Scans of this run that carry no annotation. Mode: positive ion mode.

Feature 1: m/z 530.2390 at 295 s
127.0446/52;
133.0841/49;
133.0902/65;
133.1041/58;
134.0898/55;
137.0613/43;
142.1486/45;
174.0566/58;
175.0965/51;
177.1048/100;
187.1346/52;
201.1205/48;
202.0773/82;
225.1072/51;
229.0648/43;
257.1194/68;
266.0573/51;
275.0804/52;
296.1273/43;
317.1590/51;
331.0764/57;
347.2014/43;
385.2387/51;
399.1176/57;
408.2115/65;
410.2679/69;
423.2197/69;
432.3663/91;
443.0653/45;
449.2316/54;
462.6527/55;
473.3315/63;
473.7491/92;
491.7962/77;
501.2466/45;
510.2111/49

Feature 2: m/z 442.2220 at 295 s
89.0788/24;
121.0233/32;
134.0451/21;
142.1286/89;
156.0645/19;
160.9831/43;
167.0783/20;
194.1039/19;
204.1296/19;
207.0651/22;
226.2090/29;
229.0456/60;
229.0857/18;
238.2106/36;
239.0780/27;
239.2216/80;
256.2293/59;
257.2255/100;
257.2368/59;
258.2358/56;
259.2314/28;
269.0401/23;
273.1622/30;
277.0720/31;
291.1886/23;
291.1992/78;
305.1328/18;
313.1750/19;
319.0336/19;
341.2520/23;
370.1771/32;
399.4700/18;
415.3776/24;
424.2567/32;
425.0776/22;
425.2130/39

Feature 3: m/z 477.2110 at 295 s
129.1063/29;
142.0872/17;
149.0240/53;
156.0852/36;
161.1320/19;
171.0761/41;
179.0679/28;
209.1701/19;
220.0652/20;
222.0178/100;
222.0303/77;
222.0424/30;
223.0204/19;
229.0460/23;
245.1738/43;
256.2294/49;
261.0814/17;
285.2362/42;
318.6533/19;
323.1681/21;
336.1399/22;
338.1325/30;
339.2457/35;
359.0948/17;
368.1087/22;
389.1797/27;
392.1316/25;
398.2451/19;
402.2125/19;
415.1710/19;
431.3073/25;
432.3141/38;
436.3115/24;
447.0812/19;
460.0738/25;
460.0952/22

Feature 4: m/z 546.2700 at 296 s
86.0987/3;
89.0576/4;
110.0666/3;
132.0990/4;
133.0815/3;
133.0929/4;
147.1173/61;
148.1166/5;
148.1259/4;
165.1274/19;
165.1349/7;
175.1151/9;
193.1013/4;
193.1233/85;
194.1230/5;
194.1371/7;
207.0715/4;
218.2032/3;
278.2248/3;
291.0643/3;
306.2107/6;
323.0730/3;
324.2185/100;
325.2130/9;
325.2265/25;
344.2687/3;
374.1109/3;
389.2104/4;
397.2442/4;
401.2188/4;
413.0641/3;
429.2041/5;
446.1547/3;
486.2698/9;
501.7513/3;
506.2006/3

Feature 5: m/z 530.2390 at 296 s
97.0283/21;
98.0999/16;
99.0763/14;
109.0427/14;
125.1008/15;
133.0825/16;
133.0891/19;
143.1038/16;
147.0703/16;
165.0693/13;
173.0616/16;
174.0594/15;
183.0616/24;
187.1293/13;
207.0620/17;
209.1072/16;
217.1306/22;
243.0938/18;
256.2250/19;
265.1138/25;
283.1723/14;
319.1089/13;
353.2066/17;
373.2134/23;
374.1560/16;
397.1293/14;
407.2247/18;
418.1563/19;
448.2832/14;
484.1270/15;
489.1199/15;
501.2581/51;
502.2102/17;
512.8447/18;
522.1317/19;
530.2454/100

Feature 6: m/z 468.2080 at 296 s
58.0714/9;
104.1057/48;
112.1201/15;
114.0921/34;
119.0885/8;
128.0707/7;
141.0848/7;
142.1300/12;
155.1247/9;
171.0465/8;
177.0947/7;
182.1568/9;
184.0746/100;
185.0753/11;
187.0727/7;
215.0806/7;
220.1845/12;
245.1588/9;
266.0583/8;
268.7153/14;
274.7348/13;
277.1158/13;
279.9979/9;
301.1184/10;
311.0779/7;
324.7706/10;
343.3305/7;
375.2872/10;
386.1591/10;
397.1842/9;
411.1856/9;
425.2200/8;
428.1752/10;
439.3804/7;
440.9937/8;
451.2316/9

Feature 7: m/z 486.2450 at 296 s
81.0733/13;
100.1180/12;
105.0663/13;
116.0032/12;
122.1065/19;
127.0403/14;
132.0996/17;
133.0986/11;
144.0888/17;
147.1201/100;
148.1157/20;
148.1234/11;
177.0328/15;
187.0658/11;
193.1217/57;
206.1254/15;
212.0955/13;
219.1559/13;
239.1294/13;
251.0855/15;
277.0666/11;
317.1065/13;
324.2116/21;
324.2231/39;
337.1647/16;
353.0782/20;
355.9860/11;
360.2068/14;
370.0543/12;
375.1458/17;
394.1801/11;
415.0555/12;
429.1435/23;
430.1469/12;
463.7987/17;
472.3901/15

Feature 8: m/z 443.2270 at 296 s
123.0857/40;
141.1140/27;
149.0228/59;
149.0351/61;
151.0786/35;
152.1128/33;
157.0576/35;
160.9856/33;
171.0863/30;
174.1543/52;
182.1536/35;
207.0614/53;
207.0699/32;
219.0215/44;
219.1121/44;
224.1281/52;
227.1468/28;
227.1891/39;
229.0447/93;
232.1225/61;
237.0446/36;
247.0648/29;
269.0402/100;
270.0516/42;
287.0851/32;
294.1074/29;
296.0804/33;
326.2525/63;
346.2504/36;
354.6537/27;
356.2791/29;
361.1784/74;
367.0439/71;
402.4795/39;
403.1761/35;
425.1756/46

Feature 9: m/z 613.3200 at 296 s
121.0313/27;
137.0633/40;
158.0540/33;
229.0525/33;
264.1626/27;
284.2079/42;
324.2035/55;
333.0481/32;
334.2233/33;
336.0972/36;
343.1331/27;
365.2047/46;
381.1851/29;
381.2762/29;
386.2414/29;
407.2261/49;
411.1824/30;
421.1052/27;
424.1672/32;
442.2271/100;
447.9463/36;
452.2711/42;
468.1347/34;
470.2837/50;
486.2011/36;
488.3122/28;
505.1730/28;
514.2947/28;
532.1689/33;
555.2653/38;
568.1041/29;
569.3300/32;
570.3964/27;
572.7610/33;
596.2886/37;
596.3659/50

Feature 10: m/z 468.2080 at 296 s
96.0834/4;
100.1105/6;
104.1016/5;
104.1119/16;
114.0937/11;
147.0533/3;
149.0208/4;
184.0671/9;
184.0808/12;
185.0700/4;
199.1488/5;
206.1171/4;
207.0691/4;
210.1470/6;
210.1612/4;
223.1486/8;
228.1690/5;
233.0923/4;
245.1374/4;
248.1667/5;
250.1508/3;
268.2185/8;
301.1191/5;
304.1995/5;
330.1362/4;
341.2396/4;
369.1137/7;
380.2116/5;
381.1884/3;
386.1518/4;
389.2993/8;
397.3071/17;
407.2290/7;
426.2416/6;
450.1985/3;
468.2149/100

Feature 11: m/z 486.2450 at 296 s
98.1036/68;
107.0123/35;
109.1106/45;
132.1018/28;
147.1154/89;
147.1222/40;
149.0223/28;
161.1297/28;
187.0956/30;
193.1144/28;
205.1338/36;
213.0949/37;
231.1127/30;
238.1564/26;
241.1669/43;
242.1330/69;
258.0221/37;
261.1519/37;
263.1072/37;
272.0732/37;
295.1228/29;
302.1916/30;
305.2616/29;
306.1219/26;
336.1466/74;
337.1486/29;
354.0907/34;
398.0358/72;
427.0780/30;
429.2052/32;
436.0735/28;
450.2357/28;
468.1971/35;
469.2479/100;
471.2454/28;
477.2127/31

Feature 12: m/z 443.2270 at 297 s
116.0406/14;
145.0703/12;
149.0309/20;
158.1105/14;
160.9879/10;
165.1002/12;
180.0419/15;
180.0602/10;
180.0988/11;
195.0258/13;
207.0563/18;
207.1372/14;
211.0041/13;
218.1133/13;
219.0313/21;
221.1320/12;
222.1706/12;
229.0506/37;
229.1106/12;
245.1571/10;
264.1349/23;
278.0764/11;
292.1986/22;
314.1385/13;
316.1474/13;
317.0504/12;
323.2336/20;
329.0652/11;
340.2189/13;
356.2192/16;
374.1964/12;
381.2367/11;
387.1276/21;
425.0751/11;
426.2663/25;
443.2252/100

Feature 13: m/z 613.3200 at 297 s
112.0695/27;
116.1123/28;
129.0696/29;
131.1187/34;
156.0698/26;
180.1059/27;
207.0642/27;
212.1372/69;
217.0948/30;
289.0757/27;
309.0920/26;
337.0741/35;
344.1265/31;
373.1213/28;
388.9113/26;
396.1536/33;
400.1974/26;
423.1856/30;
429.1407/27;
436.2238/100;
452.2272/29;
452.2616/47;
470.2865/56;
474.4753/34;
483.1315/25;
488.3070/35;
493.1966/31;
515.2037/32;
524.2250/31;
535.2361/34;
542.8727/34;
545.7944/26;
560.2630/27;
595.6942/25;
596.3184/31;
597.2085/31

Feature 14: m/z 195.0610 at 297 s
65.0379/28;
65.0439/8;
67.9352/3;
68.0173/4;
72.9418/3;
77.0411/11;
78.0446/5;
85.9472/4;
85.9536/8;
91.0545/12;
92.0504/100;
93.0554/4;
93.0599/7;
95.0545/15;
106.0651/4;
112.9826/6;
113.9650/9;
115.0636/5;
119.0819/4;
124.9892/4;
125.0969/4;
134.0639/8;
139.0735/4;
141.0783/7;
148.0763/5;
149.0365/4;
160.1125/4;
165.0758/4;
167.0672/3;
167.0820/9;
168.0732/4;
168.0843/4;
168.0905/7;
177.0649/4;
178.1239/3;
179.0683/3

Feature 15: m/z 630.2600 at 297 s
92.0564/10;
130.0896/17;
134.0929/12;
147.1181/16;
175.1166/11;
193.1271/16;
194.1299/8;
203.0684/7;
221.1347/9;
264.9998/7;
281.1151/8;
291.1629/9;
304.1964/14;
309.1625/9;
322.1930/21;
322.2076/100;
343.0352/9;
349.1632/9;
421.0967/8;
477.2769/8;
477.8781/10;
478.2386/10;
496.1756/9;
508.9892/15;
514.1402/10;
543.2084/13;
559.4382/9;
568.2395/13;
571.8405/10;
584.2814/13;
590.7379/9;
598.1373/8;
608.4246/9;
613.1711/10;
621.3533/10;
630.2614/12

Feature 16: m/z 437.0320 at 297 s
84.0439/3;
100.1168/4;
112.1157/6;
139.0407/3;
147.0792/3;
149.0225/7;
165.1292/6;
184.1311/3;
188.0431/4;
205.0447/3;
207.0663/3;
223.0576/3;
223.0704/4;
243.1091/5;
245.0395/3;
245.0507/7;
246.0558/3;
250.1994/4;
254.2120/100;
254.2300/22;
255.0849/5;
255.2129/15;
256.2379/3;
263.0937/3;
265.1764/4;
270.0848/3;
286.0844/3;
289.0865/4;
296.1876/3;
356.1291/6;
378.1748/3;
392.1777/3;
392.2554/4;
419.2165/4;
419.3254/3;
420.1894/3

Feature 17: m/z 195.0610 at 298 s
65.0411/9;
67.0580/5;
68.9335/4;
72.9337/5;
72.9381/5;
77.0440/5;
81.0318/5;
81.0709/5;
85.9452/11;
92.0483/100;
93.0492/12;
93.0698/5;
94.0613/5;
95.0511/5;
97.0271/5;
104.0482/5;
105.0696/21;
108.0821/5;
109.0635/10;
109.0983/5;
113.9370/5;
113.9653/12;
113.9724/5;
124.0521/5;
124.0783/6;
129.0185/5;
133.0915/5;
139.1353/9;
143.0868/5;
152.0557/6;
163.0839/13;
165.0846/10;
177.0624/11;
180.0655/6;
181.0824/5;
181.0906/5

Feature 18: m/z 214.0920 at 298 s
92.0558/2;
115.0500/3;
131.0724/4;
141.0732/5;
143.0705/4;
156.0864/3;
157.0880/15;
158.0967/19;
159.1056/5;
167.0694/3;
168.0732/4;
171.0984/3;
171.1078/6;
185.0763/2;
185.0878/8;
186.0927/100;
187.0924/4;
199.1346/10;
199.1432/4;
200.1420/3

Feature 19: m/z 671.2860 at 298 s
169.0086/28;
180.2135/28;
184.0755/63;
187.0692/26;
238.1605/26;
250.1203/29;
265.1118/27;
275.1809/43;
282.1196/36;
387.1367/27;
401.2789/33;
437.0741/27;
456.2910/33;
464.0784/30;
478.2541/31;
512.2083/57;
523.2451/47;
525.1874/41;
536.3075/59;
544.3549/28;
545.1597/37;
556.2321/100;
559.2224/61;
592.9606/49;
598.1357/26;
604.4127/29;
615.0079/26;
619.2095/32;
625.1821/34;
626.2916/28;
629.2621/28;
636.4676/36;
653.4692/52;
654.3185/37;
654.3682/29

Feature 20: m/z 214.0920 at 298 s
95.0841/3;
115.0570/3;
127.0547/3;
131.9331/3;
137.0381/2;
138.9138/3;
140.0552/3;
141.0665/3;
141.0733/7;
142.0672/6;
143.0771/5;
145.0365/2;
157.0893/18;
158.0972/9;
158.1048/7;
168.0796/4;
168.0888/3;
170.0959/8;
171.1089/17;
172.1108/4;
181.0962/2;
185.0778/5;
185.0861/11;
186.0916/100;
186.1230/2;
187.0943/8;
187.1072/6;
196.1190/2;
198.1252/4;
199.1374/26;
199.1461/8;
200.1352/5;
214.0896/11

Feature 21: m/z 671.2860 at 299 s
105.0355/31;
173.0936/32;
183.1033/30;
205.0829/56;
216.0879/27;
252.1301/33;
284.2372/31;
294.1714/27;
340.3129/33;
358.7382/29;
361.1788/42;
389.2181/36;
415.2658/50;
427.1394/31;
440.3293/62;
452.0576/29;
453.1855/31;
465.5690/31;
495.2831/38;
497.2909/29;
512.1012/64;
526.8047/31;
540.1393/29;
551.2639/31;
578.6332/29;
585.0468/30;
589.1685/33;
604.7973/67;
629.2869/100;
630.4383/31;
644.3906/32;
653.3894/48;
654.2528/50;
654.4024/30;
660.0099/64;
663.9407/92

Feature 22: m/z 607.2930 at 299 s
149.0266/12;
184.0700/5;
200.1290/6;
207.0610/6;
207.0735/10;
229.1298/7;
237.1273/7;
245.1365/5;
245.1469/7;
258.1225/8;
259.1498/6;
264.1772/7;
302.1241/7;
354.1585/8;
364.9709/7;
412.2134/6;
422.1942/7;
434.1511/6;
434.2040/16;
435.2148/12;
436.1670/9;
466.2258/8;
506.7770/6;
535.1887/9;
539.8304/6;
543.1743/6;
544.3433/6;
548.2027/9;
560.2767/6;
569.3048/7;
575.2889/100;
575.3071/51;
576.2914/29;
590.3423/8;
591.2706/9;
598.7739/6

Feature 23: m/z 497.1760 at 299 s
137.0216/2;
143.1169/3;
278.1516/2;
331.1624/2;
349.1843/100;
350.1889/8;
368.1935/2;
385.1266/3;
420.2044/3;
437.2498/2;
449.1564/2;
465.2394/2;
466.1122/3

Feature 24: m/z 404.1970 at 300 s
102.0563/15;
116.0794/24;
121.0334/11;
149.0289/18;
178.1213/13;
179.1021/10;
201.1665/22;
206.1140/28;
207.1272/14;
213.1608/16;
221.0956/11;
224.1631/15;
227.1791/12;
233.1670/12;
236.0654/10;
240.1045/24;
252.1602/74;
255.2152/22;
262.1320/16;
262.1415/35;
262.1572/20;
266.1385/15;
280.1537/13;
285.1278/14;
289.1256/10;
312.1845/18;
313.1818/12;
340.1740/12;
344.1861/100;
345.1832/24;
345.2053/14;
347.1464/21;
363.7338/10;
365.1988/22;
387.1719/23;
387.2072/19

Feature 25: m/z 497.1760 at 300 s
102.0944/8;
128.0658/6;
159.0817/6;
160.0690/5;
182.0626/6;
207.0700/25;
208.9960/5;
235.9710/8;
243.1023/8;
249.1951/5;
255.0844/7;
261.1047/7;
262.1089/5;
269.1715/5;
297.1155/5;
297.1732/6;
303.0637/5;
321.0739/6;
331.1409/7;
346.7312/6;
347.8583/5;
349.1839/100;
350.1864/26;
352.1097/5;
352.1295/5;
353.1267/6;
369.2843/5;
375.2363/9;
405.8193/5;
422.1418/5;
434.3564/13;
439.2786/6;
453.2448/8;
459.1639/5;
461.2964/6;
480.0778/5

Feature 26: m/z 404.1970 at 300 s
123.1173/9;
133.1020/10;
147.1184/15;
149.0250/13;
149.0348/8;
153.1431/8;
160.0443/11;
170.0771/8;
182.1642/8;
228.0919/18;
249.1169/9;
252.1613/74;
252.1727/13;
262.1470/12;
263.1440/12;
266.1305/10;
274.1922/9;
275.1729/11;
280.1697/15;
290.1339/10;
294.1396/9;
295.1534/31;
312.1764/34;
319.0767/9;
323.0941/8;
323.1583/9;
340.1757/18;
344.1846/100;
345.1898/13;
346.0920/8;
347.1090/8;
347.1409/12;
359.2642/9;
363.1422/19;
365.1971/20;
387.1884/19

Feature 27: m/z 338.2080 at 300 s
83.0835/5;
105.0726/6;
107.0832/7;
109.1000/5;
112.1138/9;
114.0890/7;
117.0465/17;
120.0529/6;
187.0619/6;
205.1796/5;
206.1180/5;
206.2034/6;
225.0671/6;
235.1380/5;
237.9582/5;
240.0815/5;
247.2099/6;
247.9751/6;
251.1196/5;
251.1555/5;
256.0989/13;
265.8216/6;
275.2106/100;
275.2234/22;
276.1996/5;
276.2168/13;
292.2490/5;
293.2241/71;
294.2244/13;
306.1226/5;
307.0929/8;
320.2561/5;
321.2155/46;
321.2299/8;
322.2081/6;
322.2238/6

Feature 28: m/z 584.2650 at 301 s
88.0436/3;
142.1050/3;
151.0383/4;
176.1348/2;
184.0749/100;
207.0617/6;
267.1421/3;
298.2416/3;
301.0492/3;
325.2101/3;
330.0814/3;
337.0571/2;
337.0682/10;
337.0876/7;
356.2360/5;
382.1484/2;
391.1239/3;
402.0979/3;
403.1994/2;
425.2140/3;
426.1567/3;
426.1938/3;
437.2177/2;
437.2765/5;
453.6795/3;
459.1915/3;
492.2529/2;
501.2620/8;
510.2815/4;
533.7453/2;
541.1307/34;
543.1392/4;
561.2578/4;
563.3683/3;
567.2717/4;
572.1036/3

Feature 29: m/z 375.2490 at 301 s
103.0570/9;
105.0615/14;
121.0363/11;
133.0855/13;
149.0247/15;
171.1351/13;
189.1637/8;
206.0951/15;
223.0971/9;
228.8797/12;
229.0547/21;
235.2091/11;
240.0995/11;
245.2100/8;
252.1906/12;
253.0863/9;
267.0658/9;
267.1824/10;
273.1231/12;
276.2153/13;
294.1769/20;
296.2650/13;
302.1213/12;
302.1603/22;
307.0780/12;
307.0983/9;
317.2040/11;
320.0746/17;
321.0302/14;
321.2709/13;
322.2404/100;
323.2436/27;
330.2019/11;
335.0729/55;
335.0941/15;
358.2168/28

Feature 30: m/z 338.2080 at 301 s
91.0558/4;
97.0315/7;
105.0777/5;
107.0919/5;
125.1017/4;
131.0942/5;
132.0815/4;
133.0640/4;
155.1022/5;
157.1025/4;
158.0903/4;
165.0849/4;
179.1038/4;
189.0540/4;
195.0602/4;
235.1434/4;
237.0672/4;
247.2186/5;
248.2081/5;
256.0549/4;
256.0936/12;
256.1100/10;
257.1038/6;
257.1963/5;
264.1477/7;
275.2102/100;
276.2216/14;
282.0701/5;
284.0014/4;
292.2409/9;
293.2108/11;
293.2245/54;
321.2200/61;
322.1712/4;
322.2181/4;
322.2444/4

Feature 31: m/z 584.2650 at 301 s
149.0945/3;
174.0041/4;
184.0753/100;
214.1524/4;
229.1603/4;
242.0709/3;
242.1597/3;
243.0674/4;
293.1744/3;
323.1394/3;
337.0620/14;
337.0757/6;
357.0836/5;
365.0939/6;
369.1452/3;
400.2251/3;
411.1552/3;
420.1075/3;
425.0617/3;
426.2794/5;
434.1489/4;
437.0833/4;
437.2185/3;
499.1265/10;
500.5055/3;
505.3438/3;
541.1359/29;
541.2521/4;
542.1340/6;
553.7611/3;
553.7924/4;
554.2661/4;
567.1071/3;
567.2913/4;
567.3127/5;
575.3490/5

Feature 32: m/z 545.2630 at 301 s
133.0865/62;
147.0420/25;
149.0244/35;
155.0745/56;
183.0268/29;
211.0844/46;
213.0955/24;
221.1268/34;
222.1096/25;
265.1098/57;
286.1100/100;
291.1895/30;
295.0574/26;
312.7423/40;
317.0646/35;
331.1720/37;
345.1179/74;
380.0850/35;
380.1665/25;
401.1470/78;
404.2813/40;
408.3345/29;
446.2272/34;
449.1980/31;
452.1855/27;
464.2283/24;
474.1613/33;
485.8771/27;
492.3514/29;
504.0991/29

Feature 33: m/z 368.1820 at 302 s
110.1059/36;
112.1175/36;
113.1201/38;
114.0868/56;
127.0694/51;
129.0596/41;
144.0987/37;
145.0590/40;
147.0193/48;
160.9598/49;
162.0923/49;
164.9939/71;
196.1059/55;
197.0384/60;
203.1507/38;
210.1491/41;
224.0735/45;
231.0792/37;
235.1720/45;
236.1355/92;
268.0323/37;
269.1160/45;
280.0988/37;
285.1723/93;
287.1129/88;
295.1557/100;
299.0985/51;
325.2053/40;
326.0835/47;
327.1512/42;
328.0546/37;
350.2538/47;
351.2003/47;
351.2139/69;
365.1714/55;
368.1812/86

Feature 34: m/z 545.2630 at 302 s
81.0721/39;
85.0406/62;
86.0996/51;
89.0664/46;
131.0757/95;
133.0737/47;
133.0855/94;
133.0933/54;
140.1499/72;
141.1030/36;
163.0981/33;
183.0851/37;
184.0550/34;
184.1377/36;
201.0739/49;
243.1129/100;
285.1041/41;
286.0994/33;
289.1133/37;
306.1683/38;
368.1559/49;
376.0550/36;
378.1586/87;
387.4116/38;
392.2373/47;
401.1216/54;
413.8041/39;
420.2208/34;
437.0760/62;
460.1122/37;
471.2256/39;
490.3036/36;
502.2746/55;
509.2761/36;
528.2197/51;
528.3118/54

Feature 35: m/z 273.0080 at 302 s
79.9567/8;
94.0725/25;
98.1059/13;
119.0869/23;
123.0880/11;
128.0673/8;
133.0312/93;
133.0517/10;
137.0671/8;
144.0676/9;
145.0988/9;
147.0803/12;
148.0522/100;
149.0181/10;
149.0634/8;
150.0600/11;
153.0205/8;
164.0535/43;
170.0622/16;
171.0416/8;
172.9406/13;
173.1279/7;
175.0821/13;
181.0701/8;
182.0742/12;
187.0426/21;
188.1169/7;
198.0668/8;
215.0340/10;
215.0914/9;
216.0484/8;
217.1197/11;
232.1370/10;
246.0872/13;
256.0178/11;
258.0545/12

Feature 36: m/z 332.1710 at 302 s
98.0931/13;
98.1000/10;
99.1009/5;
114.0872/6;
119.0916/5;
123.1229/5;
149.0221/9;
149.0288/8;
153.0421/4;
160.9896/6;
163.1333/4;
166.1248/5;
167.0460/17;
167.0546/5;
168.0417/7;
168.0518/4;
169.0665/4;
178.1314/10;
204.9703/5;
204.9796/23;
207.0652/4;
224.1437/6;
229.0599/5;
240.1636/4;
241.0723/4;
241.1633/5;
249.1211/20;
249.1337/12;
250.1283/100;
251.1003/4;
251.1364/12;
251.1591/7;
272.0694/5;
273.0816/4;
283.7958/5;
300.0734/5

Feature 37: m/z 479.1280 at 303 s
120.0779/21;
120.0859/18;
120.0945/8;
137.0518/10;
139.0818/7;
149.0240/25;
150.0319/9;
156.1411/6;
189.0506/6;
207.0641/56;
207.1141/12;
215.0590/17;
230.0692/7;
235.1513/7;
236.1425/10;
236.1612/7;
263.0263/7;
263.1029/12;
265.1070/18;
266.1139/10;
273.0941/12;
273.1041/8;
296.2325/8;
305.1014/100;
306.1008/13;
321.1378/7;
331.1768/7;
361.1683/7;
403.1024/13;
408.3254/9;
421.1140/51;
422.1187/19;
428.4328/7;
442.2422/9;
456.7021/7;
468.1412/7

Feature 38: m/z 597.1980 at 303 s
72.0914/14;
216.1490/9;
238.0637/7;
242.0319/6;
255.0663/9;
255.0978/71;
256.1012/9;
256.1099/11;
265.1123/7;
279.0034/7;
280.1155/6;
306.0273/6;
322.2629/7;
335.1152/7;
363.0969/75;
364.0973/11;
365.0980/45;
365.1090/100;
383.1987/6;
391.2006/12;
400.1328/7;
409.1552/13;
413.0419/6;
413.1860/8;
424.3280/9;
452.1898/7;
477.1756/8;
485.7266/7;
485.7525/7;
509.2242/10;
525.1429/9;
536.2847/7;
537.0781/7;
578.8268/10;
579.2501/10;
579.3513/6

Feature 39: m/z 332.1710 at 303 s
98.0974/22;
99.1022/12;
105.0709/10;
119.0952/5;
131.0238/6;
147.0818/11;
162.0218/8;
167.0439/10;
184.0961/5;
202.0939/8;
204.9816/55;
204.9912/23;
228.0539/5;
229.0489/9;
229.0596/8;
231.1475/8;
232.1385/5;
232.9829/6;
233.1390/6;
240.1579/6;
241.0986/15;
249.1221/42;
249.1367/18;
250.1243/100;
250.1373/54;
250.1574/7;
250.1999/6;
251.1340/12;
273.1536/9;
277.9200/5;
288.1186/13;
289.2241/8;
289.2369/10;
296.1690/6;
314.2115/8;
315.1934/6

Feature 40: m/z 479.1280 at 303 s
120.0815/9;
121.0310/6;
149.0252/26;
179.0357/5;
182.1644/8;
183.0810/4;
188.1069/5;
207.0626/30;
207.0722/16;
214.1505/5;
226.1496/4;
239.0944/4;
243.1533/4;
247.0524/6;
262.1661/4;
265.1100/17;
273.0997/17;
294.8605/4;
303.1680/5;
305.0994/100;
306.1076/6;
332.1141/4;
403.1038/8;
413.8792/5;
419.1368/4;
421.0996/12;
421.1135/29;
421.1377/4;
422.1106/5;
422.1257/4;
438.2286/5;
441.2587/5;
444.3387/4;
461.2579/6;
462.2026/6;
462.2988/5

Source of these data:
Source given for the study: cover crops
Preparation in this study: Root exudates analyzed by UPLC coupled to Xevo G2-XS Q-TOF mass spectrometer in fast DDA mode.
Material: root exudate
Title: CoverCrop RootExudates LCMS/MS DDA
Tags: cover crops
